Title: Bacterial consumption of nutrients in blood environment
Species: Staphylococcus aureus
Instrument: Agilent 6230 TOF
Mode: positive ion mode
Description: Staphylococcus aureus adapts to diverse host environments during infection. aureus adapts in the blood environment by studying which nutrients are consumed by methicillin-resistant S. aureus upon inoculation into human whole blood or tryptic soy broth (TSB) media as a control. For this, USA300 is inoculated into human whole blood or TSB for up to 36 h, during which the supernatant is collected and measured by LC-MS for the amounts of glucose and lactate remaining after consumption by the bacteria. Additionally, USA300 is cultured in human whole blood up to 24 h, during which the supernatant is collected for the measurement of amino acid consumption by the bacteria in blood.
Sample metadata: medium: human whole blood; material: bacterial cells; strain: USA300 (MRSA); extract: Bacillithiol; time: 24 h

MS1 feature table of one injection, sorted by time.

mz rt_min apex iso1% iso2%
800.419 11.98 8.3e3 - -
408.316 11.98 7.9e3 - -
732.312 11.98 7.7e3 - -
55.053 12.00 1.3e4 - -
810.234 12.00 8.3e3 - -
289.121 12.00 8.2e3 - -
210.121 12.02 1.6e4 - -
198.125 12.02 1.3e4 - -
664.120 12.03 4.3e4 26 -
192.078 12.03 2.7e4 - -
208.055 12.03 1.7e4 - -
211.117 12.03 1.2e4 - -
566.318 12.03 9.4e3 - -
365.176 12.03 9.1e3 - -
193.099 12.03 8.8e3 - -
708.084 12.03 8.0e3 - -
307.095 12.05 1.9e4 - -
265.182 12.05 1.4e4 - -
135.108 12.05 1.4e4 - -
347.174 12.05 1.2e4 - -
235.069 12.05 8.4e3 - -
429.290 12.05 7.7e3 - -
143.121 12.07 5.0e4 - -
61.055 12.07 3.2e4 - -
162.146 12.07 2.2e4 - -
262.175 12.07 2.1e4 - -
399.312 12.07 2.0e4 35 -
196.109 12.07 1.8e4 - -
192.038 12.07 1.6e4 - -
406.335 12.07 1.2e4 34 -
295.212 12.07 1.2e4 - -
127.075 12.07 1.1e4 - -
157.132 12.07 8.3e3 - -
53.006 12.07 7.8e3 - -
332.569 12.08 2.2e4 32 -
422.308 12.08 1.9e4 - -
686.101 12.08 1.6e4 - -
443.341 12.08 1.6e4 - -
195.124 12.08 1.1e4 - -
158.972 12.08 1.0e4 - -
